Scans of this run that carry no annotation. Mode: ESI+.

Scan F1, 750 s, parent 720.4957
m/z 264.2686 I 100 / m/z 184.0741 I 40 / m/z 699.5579 I 31 / m/z 265.2709 I 31 / m/z 385.2741 I 29 / m/z 537.5101 I 19 / m/z 252.2706 I 16 / m/z 336.2292 I 15 / m/z 386.2808 I 15 / m/z 698.5584 I 15

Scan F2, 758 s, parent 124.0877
m/z 124.0876 I 100 / m/z 116.9734 I 17 / m/z 115.9658 I 15 / m/z 105.9591 I 4 / m/z 92.9501 I 4 / m/z 84.0629 I 3 / m/z 98.9641 I 3 / m/z 95.0863 I 2 / m/z 84.9471 I 2

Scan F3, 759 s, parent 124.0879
m/z 124.0881 I 100 / m/z 116.9729 I 28 / m/z 115.9645 I 20 / m/z 83.0614 I 3 / m/z 120.9638 I 2 / m/z 92.9436 I 2

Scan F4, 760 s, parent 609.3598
m/z 609.3617 I 100 / m/z 104.1076 I 12 / m/z 184.0722 I 10 / m/z 124.9980 I 6 / m/z 105.1084 I 5 / m/z 183.0639 I 3 / m/z 430.5198 I 3 / m/z 371.1021 I 3 / m/z 392.2272 I 3 / m/z 590.5448 I 3

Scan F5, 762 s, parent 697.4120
m/z 184.0742 I 100 / m/z 697.4119 I 49 / m/z 264.2711 I 20 / m/z 520.5026 I 6 / m/z 86.0969 I 5 / m/z 282.2778 I 4 / m/z 265.2782 I 3

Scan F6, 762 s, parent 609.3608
m/z 609.3622 I 100 / m/z 184.0731 I 11 / m/z 104.1062 I 6 / m/z 197.0772 I 4 / m/z 245.1252 I 3 / m/z 142.9424 I 2 / m/z 251.2018 I 2 / m/z 201.1344 I 2 / m/z 536.4590 I 2 / m/z 125.0003 I 2

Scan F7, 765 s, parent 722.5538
m/z 722.5549 I 100 / m/z 184.0745 I 15 / m/z 581.4930 I 3 / m/z 582.4975 I 2 / m/z 583.5101 I 2 / m/z 86.0972 I 1 / m/z 125.0030 I 1 / m/z 720.5654 I 1 / m/z 264.2698 I 1 / m/z 557.5318 I 1

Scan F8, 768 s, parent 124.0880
m/z 124.0883 I 100 / m/z 115.9673 I 22 / m/z 116.9714 I 13 / m/z 83.0623 I 4 / m/z 98.9578 I 3 / m/z 84.9463 I 2 / m/z 116.0346 I 1

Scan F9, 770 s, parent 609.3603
m/z 609.3595 I 100 / m/z 184.0748 I 16 / m/z 104.1061 I 5 / m/z 606.4529 I 4 / m/z 371.0995 I 4 / m/z 607.4152 I 4 / m/z 223.0939 I 4 / m/z 392.7216 I 4 / m/z 606.4139 I 4 / m/z 137.0594 I 4

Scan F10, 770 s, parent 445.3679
m/z 139.0767 I 100 / m/z 445.3671 I 97 / m/z 307.3000 I 42 / m/z 289.2901 I 29 / m/z 165.0924 I 25 / m/z 193.0874 I 22 / m/z 111.1170 I 22 / m/z 83.0868 I 22 / m/z 97.1024 I 20 / m/z 149.1348 I 17

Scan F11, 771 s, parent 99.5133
m/z 97.0109 I 100 / m/z 88.0046 I 51 / m/z 98.0099 I 45 / m/z 78.9991 I 14 / m/z 89.0026 I 12 / m/z 93.9981 I 10 / m/z 79.9977 I 6

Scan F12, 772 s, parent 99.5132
m/z 97.0104 I 100 / m/z 88.0050 I 52 / m/z 98.0080 I 51 / m/z 89.0022 I 15 / m/z 84.9946 I 7 / m/z 92.9482 I 4 / m/z 78.9971 I 4

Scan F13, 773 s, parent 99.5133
m/z 97.0112 I 100 / m/z 88.0062 I 97 / m/z 98.0087 I 47 / m/z 83.9971 I 38 / m/z 79.9986 I 20 / m/z 78.9988 I 15 / m/z 89.0027 I 14 / m/z 93.0024 I 5 / m/z 96.9902 I 3

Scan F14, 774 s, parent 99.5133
m/z 97.0101 I 100 / m/z 88.0053 I 50 / m/z 98.0099 I 15 / m/z 89.0041 I 13 / m/z 79.9971 I 13 / m/z 76.9351 I 4 / m/z 92.9530 I 4

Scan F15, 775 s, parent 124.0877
m/z 124.0885 I 100 / m/z 116.9720 I 17 / m/z 115.9648 I 16 / m/z 98.9629 I 7 / m/z 83.0640 I 5 / m/z 84.9476 I 4 / m/z 101.9494 I 4 / m/z 82.9460 I 2 / m/z 105.9539 I 1

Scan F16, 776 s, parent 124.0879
m/z 124.0877 I 100 / m/z 115.9658 I 45 / m/z 116.9721 I 40 / m/z 102.9572 I 5 / m/z 83.0652 I 5 / m/z 122.1113 I 3 / m/z 117.9744 I 3 / m/z 84.9481 I 3 / m/z 83.9382 I 3 / m/z 77.9490 I 2

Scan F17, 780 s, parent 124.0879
m/z 124.0887 I 100 / m/z 115.9653 I 57 / m/z 116.9726 I 28 / m/z 92.9521 I 3 / m/z 101.9521 I 3 / m/z 102.9593 I 3 / m/z 83.9409 I 3 / m/z 84.0448 I 3 / m/z 115.8830 I 2 / m/z 98.9599 I 2

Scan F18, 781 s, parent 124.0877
m/z 124.0876 I 100 / m/z 116.9723 I 28 / m/z 115.9649 I 18 / m/z 101.9495 I 4 / m/z 119.9608 I 4 / m/z 105.0692 I 3 / m/z 98.9599 I 3 / m/z 84.0455 I 2 / m/z 102.9441 I 2 / m/z 102.9561 I 2

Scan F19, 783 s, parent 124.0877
m/z 124.0875 I 100 / m/z 116.9724 I 27 / m/z 115.9647 I 23 / m/z 102.9571 I 5 / m/z 83.0648 I 3 / m/z 108.0585 I 2 / m/z 107.0610 I 2 / m/z 120.9655 I 1 / m/z 97.9554 I 1 / m/z 122.0737 I 1

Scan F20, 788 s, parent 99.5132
m/z 97.0101 I 100 / m/z 88.0054 I 63 / m/z 98.0076 I 35 / m/z 89.0034 I 17 / m/z 79.0011 I 12 / m/z 93.0042 I 6 / m/z 79.9984 I 6 / m/z 87.9669 I 4

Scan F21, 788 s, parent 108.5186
m/z 97.0097 I 100 / m/z 106.0154 I 83 / m/z 98.0150 I 81 / m/z 88.0067 I 50 / m/z 100.0152 I 22 / m/z 78.9990 I 20 / m/z 83.9981 I 15 / m/z 102.9575 I 10

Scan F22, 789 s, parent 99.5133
m/z 97.0107 I 100 / m/z 88.0052 I 67 / m/z 98.0072 I 45 / m/z 89.0033 I 21 / m/z 79.9978 I 17 / m/z 79.0013 I 11 / m/z 83.9987 I 5

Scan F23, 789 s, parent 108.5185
m/z 97.0114 I 100 / m/z 106.0143 I 97 / m/z 98.0134 I 61 / m/z 88.0054 I 45 / m/z 94.0132 I 31 / m/z 84.0056 I 25 / m/z 79.0006 I 20 / m/z 107.0112 I 18 / m/z 97.9500 I 15

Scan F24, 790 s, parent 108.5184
m/z 98.0134 I 100 / m/z 97.0105 I 80 / m/z 88.0060 I 42 / m/z 106.0141 I 30 / m/z 89.0025 I 15 / m/z 90.9983 I 14 / m/z 93.0013 I 14 / m/z 79.0004 I 13 / m/z 80.9996 I 13 / m/z 75.9485 I 12

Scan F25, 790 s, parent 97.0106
m/z 97.0111 I 100 / m/z 79.0001 I 21 / m/z 88.0046 I 19 / m/z 93.0031 I 10 / m/z 82.8722 I 2 / m/z 84.9446 I 2

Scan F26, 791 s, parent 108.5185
m/z 98.0148 I 100 / m/z 88.0056 I 43 / m/z 106.0162 I 38 / m/z 97.0112 I 30 / m/z 89.0036 I 28 / m/z 78.9984 I 7 / m/z 98.9540 I 7 / m/z 89.9499 I 7 / m/z 87.0079 I 6

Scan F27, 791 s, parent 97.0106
m/z 97.0103 I 100 / m/z 88.0051 I 37 / m/z 79.0004 I 20 / m/z 83.9989 I 16 / m/z 89.0055 I 11

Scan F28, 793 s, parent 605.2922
m/z 254.9585 I 100 / m/z 236.9491 I 75 / m/z 115.9652 I 68 / m/z 231.9403 I 53 / m/z 156.9917 I 42 / m/z 256.9510 I 38 / m/z 238.9433 I 36 / m/z 117.9596 I 33 / m/z 195.9226 I 27 / m/z 213.9326 I 25

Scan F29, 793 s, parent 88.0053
m/z 84.0033 I 100 / m/z 85.0069 I 38

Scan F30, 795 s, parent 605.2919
m/z 254.9612 I 100 / m/z 115.9636 I 88 / m/z 236.9476 I 64 / m/z 231.9421 I 52 / m/z 256.9553 I 45 / m/z 117.9607 I 44 / m/z 238.9453 I 27 / m/z 237.9453 I 26 / m/z 233.9438 I 23 / m/z 453.2716 I 23

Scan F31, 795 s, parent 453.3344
m/z 453.3345 I 100 / m/z 187.0369 I 60 / m/z 188.0410 I 14 / m/z 332.3729 I 8 / m/z 438.7924 I 7 / m/z 227.0122 I 6 / m/z 240.9340 I 6 / m/z 165.0018 I 6 / m/z 293.1747 I 6 / m/z 357.8680 I 6

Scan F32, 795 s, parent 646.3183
m/z 254.9593 I 100 / m/z 236.9485 I 88 / m/z 115.9649 I 62 / m/z 213.9312 I 36 / m/z 195.9220 I 35 / m/z 256.9548 I 35 / m/z 117.9604 I 27 / m/z 238.9460 I 27 / m/z 156.9922 I 21 / m/z 231.9418 I 20

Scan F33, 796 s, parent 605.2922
m/z 236.9469 I 100 / m/z 254.9602 I 68 / m/z 238.9467 I 43 / m/z 117.9590 I 42 / m/z 133.9756 I 36 / m/z 231.9413 I 36 / m/z 256.9593 I 32 / m/z 158.9902 I 29 / m/z 115.9554 I 28 / m/z 215.9253 I 26

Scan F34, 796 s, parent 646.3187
m/z 254.9583 I 100 / m/z 236.9504 I 65 / m/z 115.9647 I 50 / m/z 256.9515 I 36 / m/z 213.9330 I 31 / m/z 238.9425 I 28 / m/z 231.9429 I 22 / m/z 233.9407 I 18 / m/z 523.2374 I 18 / m/z 564.2649 I 15

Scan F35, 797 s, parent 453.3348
m/z 453.3344 I 100 / m/z 187.0373 I 78 / m/z 123.0477 I 18 / m/z 184.0701 I 14 / m/z 189.0473 I 11 / m/z 124.9996 I 10 / m/z 261.8909 I 10 / m/z 235.1417 I 10 / m/z 97.0609 I 10 / m/z 433.8214 I 10

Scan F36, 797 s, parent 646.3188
m/z 115.9646 I 100 / m/z 254.9583 I 83 / m/z 236.9491 I 76 / m/z 117.9604 I 42 / m/z 238.9460 I 37 / m/z 213.9332 I 34 / m/z 256.9519 I 34 / m/z 156.9925 I 28 / m/z 564.2671 I 28 / m/z 523.2457 I 26

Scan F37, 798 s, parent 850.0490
m/z 807.9999 I 100 / m/z 809.0045 I 31 / m/z 850.0442 I 18 / m/z 184.0747 I 14 / m/z 431.9410 I 8 / m/z 319.9301 I 7 / m/z 423.1830 I 7 / m/z 359.9495 I 6 / m/z 675.9799 I 6 / m/z 810.0074 I 6

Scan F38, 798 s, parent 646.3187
m/z 236.9493 I 100 / m/z 254.9597 I 93 / m/z 115.9650 I 91 / m/z 213.9318 I 62 / m/z 256.9535 I 44 / m/z 238.9408 I 41 / m/z 523.2368 I 40 / m/z 117.9616 I 36 / m/z 215.9283 I 33 / m/z 197.9138 I 30

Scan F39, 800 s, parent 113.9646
m/z 113.9646 I 100 / m/z 91.0016 I 85 / m/z 99.0059 I 55 / m/z 91.9999 I 39 / m/z 90.0023 I 23 / m/z 90.9501 I 18 / m/z 108.0125 I 16 / m/z 101.0058 I 15 / m/z 100.9452 I 11 / m/z 100.0072 I 10

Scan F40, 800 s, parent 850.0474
m/z 808.0017 I 100 / m/z 809.0045 I 31 / m/z 184.0758 I 28 / m/z 245.9387 I 13 / m/z 248.9153 I 10 / m/z 523.9599 I 10 / m/z 431.9528 I 9 / m/z 498.3398 I 9 / m/z 850.0354 I 9 / m/z 254.9693 I 9

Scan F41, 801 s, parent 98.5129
m/z 87.0054 I 100 / m/z 97.0107 I 70 / m/z 96.0109 I 63 / m/z 88.0051 I 57 / m/z 79.0004 I 13 / m/z 83.9996 I 8 / m/z 93.0039 I 6 / m/z 89.0011 I 5 / m/z 86.0058 I 4 / m/z 79.9964 I 4

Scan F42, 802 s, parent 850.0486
m/z 808.0013 I 100 / m/z 850.0397 I 21 / m/z 809.0049 I 20 / m/z 245.9367 I 11 / m/z 299.9284 I 7 / m/z 807.9061 I 6 / m/z 846.5812 I 4 / m/z 511.9399 I 4 / m/z 765.1556 I 4 / m/z 344.3070 I 4

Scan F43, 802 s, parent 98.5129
m/z 87.0049 I 100 / m/z 97.0104 I 83 / m/z 96.0103 I 65 / m/z 88.0058 I 50 / m/z 82.9980 I 9 / m/z 78.0004 I 8 / m/z 89.0050 I 7 / m/z 90.9500 I 6 / m/z 78.9983 I 6 / m/z 95.0337 I 5

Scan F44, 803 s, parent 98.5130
m/z 87.0051 I 100 / m/z 96.0105 I 60 / m/z 97.0107 I 37 / m/z 88.0051 I 25 / m/z 77.9994 I 15 / m/z 88.0210 I 7 / m/z 78.9997 I 4

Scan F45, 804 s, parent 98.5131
m/z 87.0044 I 100 / m/z 96.0101 I 97 / m/z 97.0108 I 22 / m/z 88.0047 I 21 / m/z 78.0007 I 12 / m/z 90.9478 I 7 / m/z 78.9993 I 4 / m/z 86.0067 I 4 / m/z 89.0025 I 3

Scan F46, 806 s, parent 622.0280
m/z 622.0282 I 100 / m/z 540.0055 I 10 / m/z 287.9491 I 4 / m/z 289.9432 I 4 / m/z 331.9533 I 3 / m/z 269.9392 I 3 / m/z 227.9281 I 3 / m/z 245.9393 I 3 / m/z 267.9399 I 3 / m/z 475.9936 I 2

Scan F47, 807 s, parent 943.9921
m/z 943.9911 I 100 / m/z 826.5751 I 12 / m/z 456.0883 I 11 / m/z 214.9165 I 11 / m/z 219.0791 I 11 / m/z 904.0419 I 10 / m/z 819.2454 I 10 / m/z 846.2515 I 10 / m/z 183.9999 I 9 / m/z 230.8873 I 9

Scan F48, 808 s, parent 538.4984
m/z 507.4984 I 100 / m/z 498.4935 I 36 / m/z 250.9346 I 16 / m/z 214.9176 I 12 / m/z 268.9099 I 11 / m/z 507.9977 I 10 / m/z 470.8734 I 10 / m/z 471.7678 I 9 / m/z 188.9180 I 9 / m/z 357.3351 I 9

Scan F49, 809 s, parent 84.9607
m/z 84.9614 I 100 / m/z 83.0126 I 7 / m/z 79.0002 I 6

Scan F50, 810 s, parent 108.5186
m/z 87.0051 I 100 / m/z 96.0098 I 67 / m/z 77.9997 I 27 / m/z 86.0077 I 22 / m/z 95.0117 I 10 / m/z 82.9969 I 8 / m/z 77.0023 I 7 / m/z 88.0080 I 7 / m/z 105.0169 I 7 / m/z 98.0160 I 6

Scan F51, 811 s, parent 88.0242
m/z 86.0072 I 100 / m/z 77.9998 I 77 / m/z 82.9970 I 25 / m/z 77.0019 I 16 / m/z 88.0212 I 16 / m/z 85.0080 I 9 / m/z 81.9977 I 8 / m/z 84.0004 I 8 / m/z 79.0028 I 7 / m/z 81.9399 I 6

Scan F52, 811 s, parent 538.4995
m/z 507.4984 I 100 / m/z 498.4925 I 70 / m/z 229.9233 I 10 / m/z 502.2861 I 10 / m/z 247.9329 I 10 / m/z 453.8065 I 10 / m/z 529.4847 I 9 / m/z 249.8860 I 9 / m/z 419.7147 I 9 / m/z 535.2635 I 9

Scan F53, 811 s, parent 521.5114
m/z 507.4931 I 100 / m/z 498.4889 I 88 / m/z 498.9903 I 29 / m/z 507.9970 I 23 / m/z 250.9068 I 18 / m/z 443.0014 I 17 / m/z 516.4991 I 17 / m/z 489.4877 I 17 / m/z 518.9994 I 16 / m/z 395.4881 I 16

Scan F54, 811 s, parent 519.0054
m/z 507.4969 I 100 / m/z 498.4883 I 90 / m/z 498.9930 I 62 / m/z 250.9370 I 34 / m/z 343.7699 I 24 / m/z 158.0306 I 22 / m/z 454.7951 I 19 / m/z 507.9899 I 19 / m/z 233.8231 I 19 / m/z 465.7777 I 19

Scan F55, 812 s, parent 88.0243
m/z 86.0081 I 100 / m/z 78.0005 I 66 / m/z 82.9970 I 31 / m/z 81.9986 I 14 / m/z 77.0017 I 14 / m/z 79.0199 I 11

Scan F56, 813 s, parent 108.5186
m/z 87.0049 I 100 / m/z 77.9996 I 42 / m/z 96.0106 I 24 / m/z 86.0070 I 22 / m/z 105.0144 I 13 / m/z 95.0130 I 10 / m/z 82.9975 I 10 / m/z 99.9503 I 5 / m/z 77.0037 I 5 / m/z 97.0303 I 3

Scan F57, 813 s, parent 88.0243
m/z 77.9994 I 100 / m/z 86.0064 I 71 / m/z 77.0029 I 58 / m/z 84.0171 I 31 / m/z 81.9996 I 30 / m/z 75.9429 I 13

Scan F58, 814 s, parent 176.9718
m/z 149.0155 I 100 / m/z 131.0017 I 53 / m/z 135.9268 I 49 / m/z 128.9520 I 48 / m/z 84.9630 I 37 / m/z 159.0104 I 32 / m/z 167.0222 I 29 / m/z 154.9470 I 28 / m/z 153.9645 I 24 / m/z 125.0627 I 23

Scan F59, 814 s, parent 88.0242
m/z 78.0006 I 100 / m/z 86.0082 I 72 / m/z 82.9973 I 59 / m/z 79.0195 I 37 / m/z 77.0001 I 29 / m/z 74.9996 I 21 / m/z 88.0248 I 20 / m/z 74.9768 I 17 / m/z 81.9398 I 16 / m/z 79.9653 I 10

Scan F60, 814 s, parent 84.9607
m/z 84.9605 I 100 / m/z 81.0128 I 5

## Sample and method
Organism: Mus musculus
Instrument: maXis 4G
Preparation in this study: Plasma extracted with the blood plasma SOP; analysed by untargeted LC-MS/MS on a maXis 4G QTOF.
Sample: group: germ-free mouse
Title: Nobel twin study blood plasma
